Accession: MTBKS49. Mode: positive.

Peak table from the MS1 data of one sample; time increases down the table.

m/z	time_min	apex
688.434	15.94	5.0e1
229.141	15.94	4.8e1
505.355	15.94	4.4e1
633.413	15.95	1.4e2
313.268	15.95	8.8e1
593.489	15.95	7.4e1
655.284	15.95	6.5e1
631.403	15.95	6.3e1
144.983	15.95	5.5e1
955.569	15.95	5.3e1
399.255	15.95	4.6e1
282.276	15.95	3.9e1
776.511	15.95	3.8e1
317.208	15.96	1.4e2
649.409	15.96	1.3e2
650.434	15.96	1.2e2
313.271	15.96	9.3e1
631.393	15.96	5.1e1
352.320	15.96	5.1e1
728.505	15.96	4.4e1
779.518	15.96	3.9e1
383.258	15.96	1.3e2
616.416	15.96	1.0e2
435.288	15.96	1.0e2
316.200	15.96	9.1e1
381.243	15.96	6.9e1
729.451	15.96	6.2e1
237.148	15.96	4.6e1
343.222	15.96	4.6e1
689.436	15.96	4.2e1
704.420	15.96	3.6e1
744.457	15.96	3.5e1
383.254	15.97	1.3e2
451.283	15.97	1.1e2
665.400	15.97	8.7e1
634.418	15.97	7.8e1
381.238	15.97	7.2e1
661.416	15.97	6.3e1
315.189	15.97	6.0e1
467.278	15.97	6.0e1
341.210	15.97	4.4e1
221.151	15.97	3.9e1
335.257	15.98	9.8e1
940.592	15.98	7.0e1
865.488	15.98	5.9e1
838.562	15.98	4.8e1
486.256	15.98	4.5e1
289.177	15.98	4.2e1
796.535	15.98	3.7e1
190.958	15.98	3.7e1
163.112	15.98	3.5e1
605.483	15.98	3.5e1
573.484	15.99	1.3e2
645.269	15.99	8.4e1
547.429	15.99	4.4e1
743.408	15.99	4.3e1
960.656	15.99	4.0e1
912.544	15.99	3.9e1
667.430	15.99	3.5e1
660.428	16.00	8.7e1
749.413	16.00	7.0e1
744.444	16.00	5.6e1
747.466	16.00	4.8e1
840.582	16.00	4.3e1
554.505	16.00	4.0e1
791.500	16.01	4.0e1
907.591	16.01	3.8e1
831.498	16.02	1.0e2
106.907	16.02	9.2e1
814.508	16.02	8.4e1
707.462	16.02	4.5e1
795.523	16.02	3.9e1
790.511	16.03	9.0e1
778.525	16.03	5.1e1
543.364	16.03	4.6e1
824.526	16.03	3.8e1
889.579	16.04	9.8e1
705.394	16.04	8.7e1
648.416	16.04	4.1e1
593.278	16.04	3.9e1
426.390	16.04	3.8e1
727.449	16.04	3.7e1
867.534	16.04	3.5e1
745.427	16.05	1.0e2
503.335	16.05	6.3e1
746.442	16.05	5.6e1
691.460	16.05	4.4e1
832.492	16.06	5.2e1
779.417	16.06	4.8e1
507.406	16.06	3.4e1
108.907	16.07	9.0e1
103.957	16.07	5.2e1
800.546	16.07	3.5e1
102.074	16.07	4.7e1
804.531	16.08	5.8e1
805.517	16.08	5.3e1
803.508	16.09	6.7e1
620.266	16.09	5.8e1
595.463	16.09	4.9e1
651.440	16.11	4.3e1
103.955	16.11	3.5e1
754.513	16.12	1.2e2
818.498	16.12	7.5e1
383.362	16.12	5.8e1
841.558	16.12	4.3e1
810.534	16.12	3.8e1
812.513	16.13	1.1e2
674.437	16.13	9.8e1
102.128	16.13	9.6e1
783.512	16.13	8.7e1
737.418	16.13	8.5e1
777.442	16.13	7.2e1
641.472	16.13	7.1e1
766.460	16.13	5.3e1
921.615	16.13	5.0e1
640.290	16.13	4.3e1
729.446	16.13	4.2e1
817.477	16.13	1.2e2
714.468	16.13	9.8e1
866.583	16.13	7.4e1
615.406	16.14	5.6e1
559.884	16.14	3.5e1
715.461	16.15	5.2e1
731.492	16.15	4.5e1
229.143	16.15	4.1e1
953.567	16.15	3.5e1
712.456	16.16	8.5e1
181.123	16.16	7.2e1
721.453	16.16	5.2e1
451.281	16.16	4.5e1
672.421	16.17	9.0e1
617.426	16.17	6.8e1
317.209	16.17	4.7e1
337.329	16.17	4.3e1
367.328	16.17	3.8e1
618.414	16.17	3.8e1
599.409	16.18	9.6e1
381.243	16.18	4.5e1
188.958	16.18	3.8e1
583.417	16.18	1.0e2
600.419	16.18	9.0e1
383.259	16.18	4.5e1
638.275	16.19	8.3e1
605.275	16.19	7.9e1
817.500	16.19	7.3e1
391.279	16.19	5.1e1
581.403	16.19	4.6e1
646.389	16.19	4.5e1
582.397	16.19	4.4e1
585.433	16.20	9.9e1
812.552	16.20	6.4e1
367.258	16.20	5.0e1
802.545	16.20	4.8e1
713.455	16.20	4.7e1
565.401	16.20	4.1e1
535.394	16.20	3.7e1
529.391	16.20	3.7e1
826.563	16.21	3.8e1
813.542	16.21	3.7e1
142.098	16.22	3.8e1
190.959	16.23	3.5e1
554.512	16.24	9.4e1
229.139	16.24	3.9e1
555.511	16.24	3.4e1
367.332	16.24	7.2e1
677.259	16.27	8.7e1
257.127	16.27	7.7e1
704.283	16.27	4.4e1
1230.572	16.28	1.5e2
1251.532	16.28	6.8e1
283.143	16.28	5.2e1
1295.553	16.28	4.1e1
595.254	16.29	1.1e2
389.134	16.29	8.0e1
715.201	16.29	7.2e1
613.952	16.29	7.1e1
719.281	16.29	5.9e1
740.282	16.29	5.5e1
1252.551	16.29	5.2e1
708.292	16.29	5.2e1
1245.568	16.29	1.4e2
1261.555	16.29	1.1e2
1227.557	16.29	1.1e2
691.289	16.29	1.1e2
613.470	16.29	7.9e1
1321.484	16.29	5.2e1
735.290	16.29	4.7e1
319.637	16.29	3.9e1
1819.883	16.29	3.6e1
925.645	16.29	3.6e1
662.299	16.30	1.5e2
698.320	16.30	1.4e2
612.549	16.30	1.4e2
711.283	16.30	9.9e1
677.265	16.30	9.6e1
659.283	16.30	9.3e1
729.286	16.30	8.6e1
1280.582	16.30	7.0e1
751.168	16.30	6.7e1
742.283	16.30	6.2e1
724.301	16.30	5.0e1
1307.549	16.30	3.4e1
714.305	16.31	1.3e2
717.287	16.31	1.3e2
698.312	16.31	1.2e2
710.291	16.31	1.2e2
682.318	16.31	1.1e2
716.317	16.31	8.7e1
612.949	16.31	8.0e1
744.290	16.31	6.6e1
749.183	16.31	6.2e1
726.298	16.31	5.9e1
614.451	16.31	5.7e1
1248.587	16.31	5.4e1
727.277	16.31	5.1e1
644.281	16.31	4.8e1
740.293	16.31	4.5e1
1243.542	16.31	4.0e1
669.277	16.32	1.2e2
707.295	16.32	7.9e1
745.266	16.32	7.1e1
596.256	16.32	7.0e1
650.301	16.32	6.9e1
1260.549	16.32	5.9e1
723.290	16.32	5.8e1
724.288	16.32	5.5e1
1277.557	16.32	5.4e1
328.134	16.32	4.2e1
1263.568	16.33	7.3e1
704.271	16.33	5.5e1
718.275	16.33	5.2e1
881.610	16.33	4.7e1
739.282	16.33	4.3e1
676.299	16.33	4.0e1
506.195	16.33	3.7e1
684.277	16.34	1.2e2
702.287	16.34	1.2e2
741.283	16.34	1.1e2
257.129	16.34	7.3e1
733.283	16.34	4.4e1
746.290	16.34	4.3e1
708.284	16.34	4.3e1
716.191	16.34	4.0e1
320.642	16.34	3.7e1
304.131	16.34	3.6e1
649.320	16.35	1.1e2
581.238	16.35	5.7e1
735.282	16.35	4.2e1
273.127	16.35	4.1e1
582.240	16.35	3.7e1
703.280	16.35	1.0e2
257.126	16.35	7.8e1
607.673	16.36	5.2e1
876.655	16.36	4.7e1
954.621	16.36	4.6e1
557.414	16.37	5.3e1
934.536	16.37	4.7e1
567.440	16.38	1.5e2
335.257	16.38	1.3e2
1017.461	16.38	6.7e1
952.596	16.38	5.4e1
583.430	16.38	3.5e1
307.225	16.39	1.2e2
541.388	16.39	1.2e2
832.630	16.39	7.4e1
554.513	16.39	7.3e1
461.327	16.39	7.3e1
1017.450	16.39	6.9e1
954.604	16.39	6.5e1
1015.464	16.39	5.7e1
729.490	16.39	5.5e1
688.268	16.39	5.2e1
859.435	16.39	3.5e1
900.531	16.40	1.2e2
501.354	16.40	1.0e2
756.547	16.40	6.2e1
865.459	16.40	5.9e1
103.957	16.40	4.5e1
629.270	16.40	9.9e1
716.561	16.40	9.7e1
860.495	16.40	8.5e1
820.476	16.40	7.7e1
905.495	16.40	5.9e1
906.486	16.40	3.8e1
861.519	16.40	3.8e1
949.511	16.40	3.5e1
689.274	16.41	8.6e1
820.467	16.41	7.6e1
825.418	16.41	4.8e1
854.477	16.41	4.6e1
789.606	16.41	4.5e1
793.555	16.41	3.6e1
744.583	16.42	1.2e2
788.608	16.42	1.1e2
756.559	16.42	6.1e1
964.608	16.43	3.6e1
108.906	16.44	8.8e1
745.584	16.45	4.7e1
610.558	16.45	4.3e1
705.511	16.45	4.3e1
717.575	16.45	3.9e1
700.559	16.46	1.2e2
106.907	16.46	9.1e1
749.532	16.46	5.0e1
654.268	16.46	4.7e1
144.982	16.47	6.3e1
630.271	16.47	3.9e1
705.268	16.47	3.4e1
701.561	16.48	4.6e1
808.556	16.48	3.5e1
589.473	16.49	3.7e1
111.018	16.49	3.5e1
585.445	16.50	1.3e2
656.530	16.50	1.1e2
689.276	16.50	4.4e1
661.479	16.51	3.5e1
579.258	16.51	1.2e2
652.286	16.51	7.8e1
613.491	16.52	7.3e1
612.502	16.53	9.8e1
638.292	16.54	4.5e1
188.959	16.56	3.5e1
654.284	16.56	3.5e1
762.518	16.57	7.1e1
583.438	16.57	5.5e1
573.439	16.57	3.6e1
568.477	16.58	9.4e1
435.150	16.58	6.5e1
524.456	16.59	5.6e1
611.466	16.60	4.6e1
529.400	16.60	4.1e1
480.423	16.60	3.8e1
435.143	16.61	5.3e1
524.445	16.61	5.0e1
485.383	16.61	3.8e1
819.520	16.62	5.2e1
814.566	16.63	1.4e2
750.513	16.65	1.4e2
377.214	16.65	1.0e2
571.436	16.66	1.3e2
413.265	16.66	3.8e1
655.270	16.66	3.8e1
167.032	16.67	1.0e2
261.145	16.67	4.5e1
700.573	16.68	3.9e1
840.580	16.68	5.2e1
802.572	16.68	3.5e1
129.053	16.69	6.1e1
129.056	16.70	5.3e1
651.274	16.70	4.4e1
111.044	16.70	4.4e1
259.189	16.71	8.2e1
102.074	16.75	7.5e1
142.097	16.75	5.0e1
621.263	16.82	5.1e1
445.365	16.83	5.0e1
188.959	16.84	3.6e1
639.282	16.88	3.6e1
560.438	16.89	3.9e1
589.484	16.90	5.7e1
611.178	16.91	4.6e1
610.185	16.92	8.1e1
698.450	16.93	1.2e2
767.534	16.94	8.9e1
502.357	16.94	4.7e1
772.497	16.94	3.7e1
778.546	16.95	1.0e2
747.504	16.95	8.3e1
142.094	16.95	4.9e1
605.368	16.95	4.5e1
429.366	16.95	3.8e1
729.493	16.95	1.3e2
233.187	16.95	7.6e1
337.267	16.95	6.7e1
794.558	16.95	6.3e1
730.505	16.95	5.4e1
926.589	16.95	5.2e1
515.372	16.95	5.1e1
808.560	16.95	3.8e1
834.569	16.96	1.2e2
847.570	16.96	1.1e2
826.542	16.96	9.7e1
748.498	16.96	4.5e1
836.549	16.97	4.6e1
469.282	16.97	4.3e1
848.581	16.98	1.3e2
469.276	16.98	5.2e1
336.260	16.99	1.5e2
831.572	16.99	8.6e1
835.567	16.99	5.8e1
595.444	16.99	4.2e1
1084.837	17.00	7.2e1
857.422	17.00	5.9e1
475.342	17.00	5.4e1
588.456	17.01	1.2e2
808.553	17.01	4.2e1
461.322	17.01	1.1e2
821.514	17.01	4.1e1
543.402	17.01	3.6e1
501.354	17.02	1.3e2
